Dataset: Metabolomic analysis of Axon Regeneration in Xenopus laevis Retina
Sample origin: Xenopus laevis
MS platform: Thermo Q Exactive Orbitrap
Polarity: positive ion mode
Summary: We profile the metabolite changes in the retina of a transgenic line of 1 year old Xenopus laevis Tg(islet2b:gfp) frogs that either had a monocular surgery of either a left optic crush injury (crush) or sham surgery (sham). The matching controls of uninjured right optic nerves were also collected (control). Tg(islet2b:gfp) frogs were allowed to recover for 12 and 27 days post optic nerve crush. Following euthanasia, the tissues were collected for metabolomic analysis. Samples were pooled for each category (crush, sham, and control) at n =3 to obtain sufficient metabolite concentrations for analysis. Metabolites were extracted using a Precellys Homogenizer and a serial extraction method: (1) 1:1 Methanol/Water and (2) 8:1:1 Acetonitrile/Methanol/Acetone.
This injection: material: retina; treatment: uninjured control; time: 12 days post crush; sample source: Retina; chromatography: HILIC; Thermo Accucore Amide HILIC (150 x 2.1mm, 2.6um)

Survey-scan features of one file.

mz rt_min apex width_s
326.253 13.38 1.9e5 4
242.247 13.38 1.9e5 6
294.939 13.38 1.9e5 4
186.185 13.38 1.9e5 4
342.101 13.38 1.9e5 7
511.085 13.38 1.9e5 6
158.964 13.38 1.8e5 5
195.123 13.38 1.8e5 6
321.131 13.38 1.8e5 6
368.425 13.38 1.8e5 4
168.113 13.38 1.8e5 6
270.315 13.38 1.8e5 4
117.102 13.38 1.8e5 4
214.216 13.38 1.8e5 6
329.193 13.38 1.8e5 4
391.193 13.38 1.7e5 4
453.209 13.38 1.7e5 4
405.261 13.38 1.7e5 4
315.178 13.38 1.7e5 5
174.149 13.38 1.7e5 5
226.012 13.38 1.7e5 10
344.294 13.38 1.7e5 4
310.274 13.38 1.6e5 6
476.306 13.38 1.6e5 4
278.232 13.38 1.6e5 7
228.232 13.38 1.6e5 7
196.144 13.38 1.6e5 6
371.240 13.38 1.6e5 6
509.287 13.38 1.6e5 8
74.096 13.38 1.6e5 5
278.067 13.38 1.6e5 4
233.078 13.38 1.6e5 4
729.418 13.38 1.6e5 6
157.170 13.38 1.6e5 4
210.133 13.38 1.5e5 6
202.180 13.38 1.5e5 5
91.055 13.38 1.5e5 5
174.185 13.38 1.5e5 6
328.233 13.38 1.5e5 4
444.331 13.38 1.5e5 6
